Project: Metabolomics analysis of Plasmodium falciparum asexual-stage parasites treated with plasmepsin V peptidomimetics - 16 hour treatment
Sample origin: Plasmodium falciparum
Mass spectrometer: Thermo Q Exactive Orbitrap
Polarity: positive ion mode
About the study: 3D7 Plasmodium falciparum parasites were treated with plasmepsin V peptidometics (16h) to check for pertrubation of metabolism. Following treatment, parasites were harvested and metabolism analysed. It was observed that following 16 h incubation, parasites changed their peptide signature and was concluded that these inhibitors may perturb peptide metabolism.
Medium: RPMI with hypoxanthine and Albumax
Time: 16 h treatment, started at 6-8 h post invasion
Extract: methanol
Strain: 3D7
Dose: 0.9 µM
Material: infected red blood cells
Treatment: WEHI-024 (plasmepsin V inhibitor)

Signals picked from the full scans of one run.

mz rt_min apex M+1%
118.086 12.11 5.3e6 6
172.133 12.17 1.6e6 10
160.097 12.21 3.5e5 -
278.116 12.27 1.5e6 11
274.092 12.27 8.2e5 -
138.052 12.27 3.5e5 -
116.070 12.29 4.0e7 6
327.158 12.29 5.3e5 12
314.084 12.30 4.8e5 15
194.118 12.34 6.8e5 -
229.154 12.37 1.3e6 15
143.081 12.37 3.5e5 -
344.090 12.45 1.9e6 15
262.128 12.47 3.1e6 12
255.101 12.56 1.6e6 9
160.133 12.64 6.0e6 8
162.112 12.66 1.1e7 7
146.117 12.66 8.1e6 8
192.087 12.66 3.9e5 -
248.027 12.73 3.8e5 6
175.058 12.73 3.2e5 -
182.081 12.77 9.5e6 10
204.063 12.77 2.3e6 10
163.060 12.77 8.6e5 6
220.037 12.77 6.6e5 13
226.045 12.77 6.0e5 10
144.102 12.77 5.3e5 8
136.076 12.77 4.5e5 -
385.129 12.89 3.4e5 -
314.084 13.05 5.7e5 15
406.131 13.10 2.1e6 19
274.092 13.10 5.3e5 14
292.102 13.10 3.5e5 14
166.053 13.12 1.4e6 6
384.149 13.12 1.0e6 15
422.105 13.13 1.2e6 16
203.053 13.28 9.6e5 9
219.026 13.33 1.3e6 6
149.023 13.33 7.9e5 -
198.097 13.33 7.2e5 -
180.087 13.33 6.7e5 -
272.134 13.33 5.8e5 11
293.063 13.34 1.2e6 10
277.089 13.34 7.8e5 13
370.051 13.36 4.8e5 14
250.051 13.38 1.0e6 -
559.158 13.39 6.5e5 23
348.070 13.42 7.1e6 11
198.124 13.44 9.5e5 8
320.091 13.44 7.4e5 12
358.046 13.44 5.2e5 15
542.068 13.50 1.5e6 -
686.097 13.50 9.9e5 28
664.115 13.54 8.0e6 25
212.095 13.57 2.5e7 8
332.561 13.57 7.9e6 25
702.070 13.57 5.9e5 30
123.055 13.57 3.8e5 -
214.118 13.58 1.6e6 10
221.042 13.68 9.5e6 7
387.147 13.68 2.1e6 14
228.144 13.68 4.8e5 -
205.068 13.69 7.0e6 7
191.102 13.76 1.1e6 8
183.086 13.77 1.3e7 7
258.109 13.77 9.1e6 9
200.113 13.77 4.2e6 7
165.076 13.77 3.3e6 9
230.113 13.77 8.5e5 -
129.054 13.77 7.4e5 8
147.065 13.79 1.5e6 8
263.073 13.81 5.1e5 -
473.119 13.82 3.9e5 15
375.223 13.87 6.9e5 20
174.087 13.89 3.3e5 -
713.066 13.95 3.6e5 -
223.081 13.98 1.1e6 -
132.096 13.98 4.6e5 -
258.119 14.00 1.4e6 10
90.055 14.00 8.4e5 -
412.138 14.00 4.6e5 24
251.123 14.01 4.4e5 -
279.047 14.04 1.4e6 10
86.060 14.04 5.7e5 -
132.066 14.06 2.9e7 5
180.086 14.06 5.1e5 -
308.128 14.06 3.2e5 -
198.097 14.07 2.9e6 8
422.105 14.07 3.3e5 -
308.090 14.09 4.8e7 12
179.048 14.09 4.1e5 -
276.727 14.10 7.4e5 36
132.054 14.12 5.1e5 -
331.254 14.12 4.9e5 -
132.101 14.12 4.3e5 -
653.129 14.12 3.8e5 -
615.173 14.12 3.4e5 -
346.046 14.14 6.2e6 13
330.073 14.14 4.6e5 -
132.118 14.15 8.5e5 -
